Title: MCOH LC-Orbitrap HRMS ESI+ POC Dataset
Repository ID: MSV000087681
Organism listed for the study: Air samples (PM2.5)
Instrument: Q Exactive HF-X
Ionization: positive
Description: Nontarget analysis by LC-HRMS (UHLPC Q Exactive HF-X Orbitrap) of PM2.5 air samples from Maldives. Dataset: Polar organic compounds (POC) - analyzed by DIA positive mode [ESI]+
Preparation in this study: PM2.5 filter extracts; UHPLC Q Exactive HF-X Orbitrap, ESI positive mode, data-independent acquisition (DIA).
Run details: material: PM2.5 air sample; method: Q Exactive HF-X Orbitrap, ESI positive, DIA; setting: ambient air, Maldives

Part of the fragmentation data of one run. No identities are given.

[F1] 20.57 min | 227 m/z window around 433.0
55.0546 368
57.0702 150
71.0857 50
82.0727 49
83.0568 39
83.0931 110
98.9877 133
100.0792 41
100.1156 321
107.0505 999
108.0538 80
111.0442 51
121.0650 50
147.0806 36
149.0599 436
150.0632 41
163.1119 124
167.0705 326
182.1542 64
210.1491 76
419.3523 236
420.3556 63

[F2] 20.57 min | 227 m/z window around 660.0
55.0546 139
57.0702 298
73.0469 582
83.0932 145
91.0626 315
100.1156 688
107.0505 999
149.0599 391
163.1119 161
167.0705 526
182.1543 320
209.1651 143
210.1492 234
239.0952 137
355.0702 598
356.0708 183
419.3523 484
420.3558 144
553.4597 869
554.4631 334
610.1847 220
611.1859 136

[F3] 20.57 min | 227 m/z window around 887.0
71.0857 249
73.0470 619
81.0774 426
83.0932 321
86.1034 238
91.0627 999
95.0900 552
97.1047 249
109.1014 371
128.9538 779
149.0452 256
164.9211 252
164.9305 416
167.0558 915
184.0738 720
198.9747 862
225.0433 592
239.0954 725
249.1578 326
285.0102 345
299.0622 929
359.0290 517

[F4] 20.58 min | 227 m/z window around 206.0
51.0234 52
53.0390 72
55.0546 197
57.0702 51
59.0495 65
62.9820 212
67.0545 51
77.0410 45
78.9992 272
79.0591 62
83.0932 85
91.0595 69
95.0536 135
98.9877 125
100.1156 999
101.1179 73
105.0461 53
107.0505 201
111.0207 50
149.0236 48
149.0600 51
181.0862 48

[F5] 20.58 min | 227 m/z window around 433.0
55.0546 318
57.0702 148
71.0857 55
82.0727 44
83.0568 34
83.0932 108
98.9877 135
100.0792 34
100.1156 290
107.0505 999
108.0538 68
111.0443 47
121.0650 50
147.0806 31
149.0600 439
150.0633 41
163.1119 105
167.0705 332
182.1543 62
210.1491 69
419.3524 254
420.3557 68

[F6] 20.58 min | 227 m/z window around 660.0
55.0546 147
57.0702 287
73.0469 509
83.0932 143
91.0627 315
100.1156 688
107.0505 999
149.0453 120
149.0599 435
163.1119 155
167.0705 550
182.1542 319
209.1651 134
210.1492 219
239.0952 139
355.0702 520
356.0709 177
419.3523 481
420.3557 134
553.4597 801
554.4631 311
610.1851 182

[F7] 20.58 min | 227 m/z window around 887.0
71.0857 266
73.0470 635
81.0774 435
83.0932 340
91.0627 999
95.0900 570
97.1047 262
109.1015 391
128.9538 814
149.0452 250
164.9211 284
164.9305 419
167.0558 949
184.0738 746
198.9747 930
225.0434 568
239.0954 730
249.1578 316
285.0103 386
299.0622 939
300.0625 240
359.0291 500

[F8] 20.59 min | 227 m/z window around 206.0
51.0234 59
53.0390 52
55.0546 176
57.0702 45
59.0495 53
62.9820 202
65.0388 51
67.0545 44
78.9993 249
79.0591 73
81.0774 43
83.0932 83
91.0596 59
95.0536 124
98.9877 124
100.1156 999
101.1179 64
105.0461 45
107.0505 176
111.0207 49
149.0236 49
149.0599 44

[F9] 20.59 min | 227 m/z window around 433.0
55.0546 344
57.0702 142
71.0857 45
82.0727 40
83.0568 34
83.0932 104
98.9877 119
100.0792 34
100.1156 300
107.0505 999
108.0539 75
111.0443 47
121.0650 58
147.0807 40
149.0600 394
150.0632 40
163.1119 113
167.0705 297
182.1543 54
210.1491 59
419.3523 211
420.3556 59

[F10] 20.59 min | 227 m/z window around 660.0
55.0546 132
57.0702 285
73.0469 466
83.0932 131
91.0627 283
100.1156 631
107.0505 999
149.0452 109
149.0600 405
163.1120 167
167.0705 530
182.1543 322
209.1651 133
210.1492 226
355.0703 443
356.0710 145
419.3524 428
420.3557 128
553.4597 775
554.4632 298
577.5197 126
610.1847 158

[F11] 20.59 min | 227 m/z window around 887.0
71.0857 275
73.0470 619
81.0774 432
83.0932 332
91.0627 999
95.0900 561
97.1047 250
109.1015 374
128.9538 793
149.0452 241
164.9211 249
164.9305 427
167.0558 944
184.0738 708
198.9747 979
225.0434 510
239.0954 707
249.1578 304
285.0102 356
299.0622 859
359.0290 457
771.5163 249

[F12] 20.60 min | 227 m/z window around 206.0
51.0234 65
53.0390 63
55.0546 195
57.0702 53
59.0495 64
62.9820 204
65.0388 40
67.0544 42
78.9993 272
79.0592 64
81.0774 43
83.0932 89
91.0595 79
95.0536 147
98.9877 124
100.1156 999
101.1179 54
105.0461 47
107.0506 225
111.0208 41
149.0236 55
181.0862 45
